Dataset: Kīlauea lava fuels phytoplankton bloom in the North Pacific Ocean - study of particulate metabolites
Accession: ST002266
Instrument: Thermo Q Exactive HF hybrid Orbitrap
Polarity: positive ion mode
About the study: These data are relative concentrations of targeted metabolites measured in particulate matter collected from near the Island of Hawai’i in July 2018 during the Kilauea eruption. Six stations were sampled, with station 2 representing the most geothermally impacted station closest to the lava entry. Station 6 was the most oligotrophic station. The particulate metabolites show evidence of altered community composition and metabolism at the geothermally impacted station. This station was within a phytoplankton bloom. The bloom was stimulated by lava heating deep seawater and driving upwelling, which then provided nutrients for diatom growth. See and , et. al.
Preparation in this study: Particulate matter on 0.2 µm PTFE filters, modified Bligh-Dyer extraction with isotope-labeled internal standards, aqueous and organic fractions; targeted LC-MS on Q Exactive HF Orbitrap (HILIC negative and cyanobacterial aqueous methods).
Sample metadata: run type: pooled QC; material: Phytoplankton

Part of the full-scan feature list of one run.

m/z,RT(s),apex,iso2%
291.830,548,4.1e4,-
90.009,548,4.0e4,-
227.201,549,6.2e4,-
99.014,549,5.5e4,-
90.009,549,4.3e4,-
141.984,550,7.5e4,-
146.519,550,5.6e4,-
111.024,550,3.9e4,-
156.991,550,2.8e5,-
90.009,550,4.9e4,-
102.027,551,8.0e4,-
102.092,551,8.4e4,-
297.206,552,4.2e4,-
129.040,552,4.0e4,-
318.301,552,3.9e5,-
111.021,553,6.8e5,-
123.548,553,4.1e4,-
122.537,553,3.9e4,-
414.285,553,4.2e4,-
288.253,554,6.1e4,-
249.185,554,5.8e4,-
295.191,554,2.5e5,-
341.196,554,5.1e4,-
208.099,554,4.9e4,-
99.014,554,4.5e4,-
311.905,554,3.9e4,-
111.023,555,4.1e4,-
290.269,555,8.7e5,-
140.015,555,9.1e4,-
321.243,555,5.3e4,-
188.563,555,1.9e5,-
122.558,556,4.0e4,-
122.538,556,4.0e4,-
99.014,557,5.1e4,-
102.041,557,8.4e4,-
156.991,557,2.7e5,-
244.264,558,8.2e4,-
291.933,558,4.0e4,-
224.971,558,4.7e4,-
131.035,558,4.3e4,-
415.212,559,8.3e4,-
304.691,559,3.9e4,-
711.070,559,3.9e4,-
194.010,559,4.1e4,-
169.008,560,6.8e4,-
146.039,560,9.1e4,-
269.211,560,3.9e4,-
140.021,561,4.7e5,-
111.522,561,3.9e5,-
166.991,561,2.3e5,-
155.987,561,2.1e5,-
197.017,561,1.3e5,-
222.575,561,1.0e5,-
170.469,561,8.6e4,-
197.014,561,6.6e4,-
99.012,561,6.5e4,-
303.884,561,6.2e4,-
211.004,561,4.7e4,-
90.008,561,4.5e4,-
223.988,561,7.7e5,-
167.999,561,7.6e5,-
181.015,561,6.5e5,-
110.519,561,6.1e5,-
153.993,561,5.8e5,-
155.991,561,5.5e5,11
180.990,561,4.3e5,-
141.984,561,4.3e5,-
165.983,561,3.7e5,-
215.983,561,3.4e5,-
137.988,561,3.4e5,-
108.023,561,3.1e5,-
185.965,561,3.1e5,-
180.022,561,2.9e5,-
141.959,561,2.8e5,-
226.012,561,2.3e5,-
109.524,561,2.3e5,-
178.991,561,2.2e5,-
132.035,561,2.2e5,-
254.986,561,2.2e5,-
113.017,561,2.0e5,-
226.991,561,1.9e5,-
97.515,561,1.8e5,-
181.988,561,1.7e5,-
90.507,561,1.6e5,-
170.961,561,1.6e5,-
174.957,561,1.5e5,-
111.519,561,1.5e5,-
150.996,561,1.4e5,-
126.972,561,1.2e5,-
99.014,561,1.2e5,-
131.035,561,1.2e5,-
115.964,561,1.1e5,-
131.974,561,1.1e5,-
133.530,561,1.0e5,-
312.943,561,9.6e4,-
302.914,561,9.1e4,-
200.013,561,8.8e4,-
168.999,561,8.6e4,-
98.014,561,7.5e4,-
153.998,561,7.4e4,-
171.960,561,7.0e4,-
97.969,561,6.5e4,-
184.933,561,6.3e4,-
200.991,561,5.9e4,-
292.885,561,4.4e4,-
200.237,561,4.4e4,-
241.002,561,4.3e4,-
353.829,561,4.1e4,-
102.533,561,4.2e5,-
254.248,561,8.0e4,-
354.932,561,7.7e4,-
323.883,561,1.7e5,-
140.951,561,1.0e5,-
321.243,561,9.1e4,-
137.000,561,6.4e4,-
169.977,562,9.2e5,-
272.259,562,8.2e5,-
153.993,562,5.2e5,-
124.957,562,5.8e4,-
276.989,562,4.1e4,-
132.531,562,7.5e5,-
205.017,562,4.5e5,43
244.957,562,3.3e5,-
183.989,562,3.3e5,-
246.954,562,2.1e5,-
117.028,562,2.0e5,-
325.880,562,1.6e5,-
99.014,562,1.4e5,-
186.981,562,1.4e5,-
214.983,562,1.3e5,-
129.536,562,9.3e4,-
173.957,562,9.2e4,-
131.930,562,8.1e4,-
112.967,562,7.9e4,-
112.519,562,5.6e4,-
130.035,562,4.9e4,-
327.877,562,4.7e4,-
128.536,562,4.7e4,-
284.854,562,4.5e4,-
189.980,562,4.5e4,-
264.965,562,4.4e4,-
194.022,562,3.2e5,-
188.563,562,2.9e5,-
211.988,562,2.8e5,-
294.000,562,2.5e5,-
212.986,562,1.6e5,-
90.009,562,1.5e5,-
195.020,562,1.3e5,-
285.984,562,1.1e5,-
308.858,562,1.0e5,-
224.989,562,9.2e4,-
192.022,562,9.2e4,-
195.050,562,8.7e4,-
174.999,562,8.6e4,-
225.015,562,8.0e4,-
203.931,562,7.7e4,-
163.991,562,6.9e4,-
339.855,562,6.1e4,-
149.988,562,5.9e4,-
167.982,562,5.7e4,-
113.518,562,5.6e4,-
214.980,562,5.0e4,-
176.952,562,4.8e4,-
224.992,562,4.8e4,-
108.524,562,4.7e4,-
205.928,562,4.6e4,-
282.857,562,4.6e4,-
226.180,562,4.3e4,-
225.960,562,4.2e4,-
114.964,562,3.9e4,-
180.175,562,3.9e4,-
208.575,563,7.6e5,-
171.149,563,6.6e5,-
167.549,563,1.1e5,-
216.096,563,1.1e5,-
126.006,563,8.6e4,-
163.133,563,8.1e4,-
175.535,563,6.8e4,-
187.126,563,6.8e4,-
337.857,563,5.9e4,-
195.550,563,5.9e4,-
237.020,563,5.7e4,-
227.201,563,5.6e4,-
195.032,563,5.4e4,-
228.232,563,5.2e4,-
335.860,563,4.3e4,-
133.927,563,3.9e4,-
95.050,563,3.2e5,-
180.073,563,3.0e5,-
102.092,563,1.1e5,-
274.090,563,8.9e4,-
197.046,563,3.9e4,-
278.027,563,2.3e5,-
370.067,563,1.5e5,-
199.181,563,1.1e5,-
148.112,563,1.0e5,-
380.095,563,7.6e4,-
262.050,563,5.1e4,-
198.185,563,4.8e4,-
185.115,563,4.0e4,-
319.054,564,2.1e5,-
339.069,564,1.5e5,-
215.090,564,1.4e5,-
217.089,564,1.1e5,-
189.060,564,1.1e5,-
172.153,564,6.0e4,-
111.538,564,5.1e4,-
181.072,564,4.5e4,-
188.563,564,3.3e5,-
124.041,564,1.6e5,-
216.094,564,7.4e4,-
160.023,564,5.5e4,-
190.058,564,5.1e4,-
142.004,564,4.8e4,-
243.196,564,1.3e5,-
222.577,564,6.5e4,-
392.288,564,3.8e4,-
199.054,565,5.3e4,-
158.981,566,2.4e5,-
244.227,566,4.3e4,-
288.253,566,1.1e5,-
372.063,566,4.9e4,-
179.064,567,5.8e4,-
368.035,567,4.6e4,-
209.573,567,3.9e4,-
327.008,567,5.9e4,-
333.206,567,5.1e4,-
165.070,568,1.0e5,-
102.092,569,9.1e4,-
95.044,569,3.8e5,-
276.989,569,3.9e4,-
104.031,569,6.0e5,-
156.991,569,3.1e5,-
102.027,569,7.3e4,-
111.538,569,6.7e4,-
110.011,569,4.0e4,-
141.984,570,8.5e4,-
188.563,570,2.3e5,-
288.290,570,7.2e4,-
244.264,570,4.9e4,-
95.044,571,4.0e5,-
321.243,571,7.8e4,-
239.128,571,1.6e5,-
141.983,572,6.5e4,-
111.021,573,9.1e5,-
211.169,573,4.5e4,-
276.913,573,1.5e5,-
156.991,574,3.1e5,-
285.984,574,4.2e4,-
95.050,574,2.0e5,-
169.009,574,7.1e4,-
111.021,575,7.2e5,-
209.077,575,9.2e4,-
174.034,575,7.8e4,-
119.086,575,1.3e5,-
297.243,575,9.5e4,-
345.227,575,5.9e4,-
216.983,575,4.0e4,-
268.110,575,3.9e4,-
460.270,576,5.7e5,-
281.138,576,7.1e4,-
437.194,576,1.2e5,-
102.092,576,8.9e4,-
106.029,576,7.1e4,-
135.081,576,6.4e4,-
114.017,577,4.3e4,-
303.884,577,3.9e4,-
141.984,577,1.1e5,-
222.577,577,6.2e4,-
99.014,577,5.9e4,-
110.012,578,4.3e4,-
112.520,578,4.3e4,-
258.279,578,1.6e5,-
131.035,578,5.0e4,-
251.164,578,8.5e4,-
169.009,578,7.0e4,-
288.290,579,1.1e5,-
112.520,579,4.3e4,-
209.043,579,2.8e5,-
122.538,579,4.3e4,-
317.211,579,3.9e4,-
200.991,579,5.5e4,-
194.060,579,5.1e4,-
160.031,580,3.9e4,-
111.023,580,3.9e4,-
166.065,581,2.4e5,-
131.035,581,6.5e4,-
124.041,581,1.8e5,-
103.038,581,9.7e4,-
233.190,581,5.9e4,-
293.211,581,2.1e5,-
112.520,581,3.8e4,-
141.984,582,1.1e5,-
115.557,582,4.1e4,-
257.154,582,4.1e4,-
156.991,582,4.5e5,-
90.009,582,6.6e4,-
99.014,582,6.4e4,-
275.164,582,4.3e4,-
102.092,583,7.8e4,-
154.005,583,6.8e4,-
112.520,584,4.0e4,-
325.201,584,6.2e4,-
99.014,584,4.4e4,-
122.557,585,4.5e4,-
214.253,585,6.6e4,-
193.063,585,4.7e4,-
170.469,585,4.5e4,-
102.027,585,8.4e4,-
151.005,585,5.0e4,-
149.060,585,1.0e5,-
99.014,585,6.3e4,-
169.009,585,6.1e4,-
98.014,585,4.0e4,-
303.884,586,5.8e4,-
90.009,586,5.2e4,-
99.014,587,5.4e4,-
112.520,587,4.2e4,-
222.575,587,7.0e4,-
200.013,587,4.3e4,-
293.211,588,2.1e5,-
304.285,588,9.4e4,-
90.009,588,4.1e4,-
124.041,589,1.6e5,-
114.017,589,4.3e4,-
156.991,589,3.6e5,-
267.196,590,4.0e4,-
169.009,590,5.9e4,-
200.991,590,4.6e4,-
95.044,591,3.4e5,-
143.562,591,4.6e4,-
222.576,591,6.5e4,-
102.043,591,6.1e4,-
228.933,591,3.9e4,-
95.546,592,4.9e4,-
280.191,592,1.8e5,-
102.128,592,1.6e5,-
179.143,592,4.4e4,-
102.027,593,9.4e4,-
169.009,593,5.9e4,-
246.955,593,2.4e5,-
131.035,593,8.0e4,-
217.979,593,6.6e4,-
110.012,593,6.3e4,-
90.009,593,5.7e4,-
264.965,593,5.0e4,-
262.968,593,4.8e4,-
209.013,593,4.7e4,-
248.952,593,4.3e4,-
216.983,593,4.0e4,-
166.983,593,3.9e4,-
156.991,593,6.8e5,-
139.988,593,5.7e5,29
132.531,593,4.2e5,-
244.957,593,3.4e5,-
205.017,593,2.7e5,-
185.965,593,1.6e5,-
180.022,593,1.5e5,-
254.986,593,1.2e5,-
285.984,593,1.1e5,-
132.035,593,1.1e5,-
212.986,593,1.0e5,-
97.515,593,8.3e4,-
287.981,593,7.7e4,-
342.812,593,6.4e4,-
112.520,593,6.2e4,-
110.011,593,5.5e4,-
115.964,593,5.0e4,-
187.962,593,4.9e4,-
228.988,593,4.7e4,-
318.887,593,4.0e4,-
112.967,593,4.0e4,-
256.983,593,3.9e4,-
281.194,593,3.9e4,-
112.018,594,7.6e5,-
109.522,594,5.7e5,-
108.023,594,2.3e5,-
215.983,594,1.8e5,-
111.522,594,1.6e5,-
226.991,594,1.3e5,-
113.017,594,1.1e5,-
102.041,594,9.8e4,-
207.018,594,8.9e4,-
110.028,594,8.7e4,-
99.014,594,7.2e4,-
111.519,594,7.2e4,-
174.957,594,6.7e4,-
146.021,594,5.9e4,-
203.931,594,5.6e4,-
169.009,594,5.4e4,-
122.556,594,5.3e4,-
129.536,594,5.1e4,-
160.984,594,4.7e4,-
144.994,594,4.4e4,-
155.003,594,4.4e4,-
245.958,594,3.9e4,-
109.524,594,1.5e5,-
90.507,594,8.6e4,-
126.972,594,6.5e4,-
110.030,594,5.5e4,-
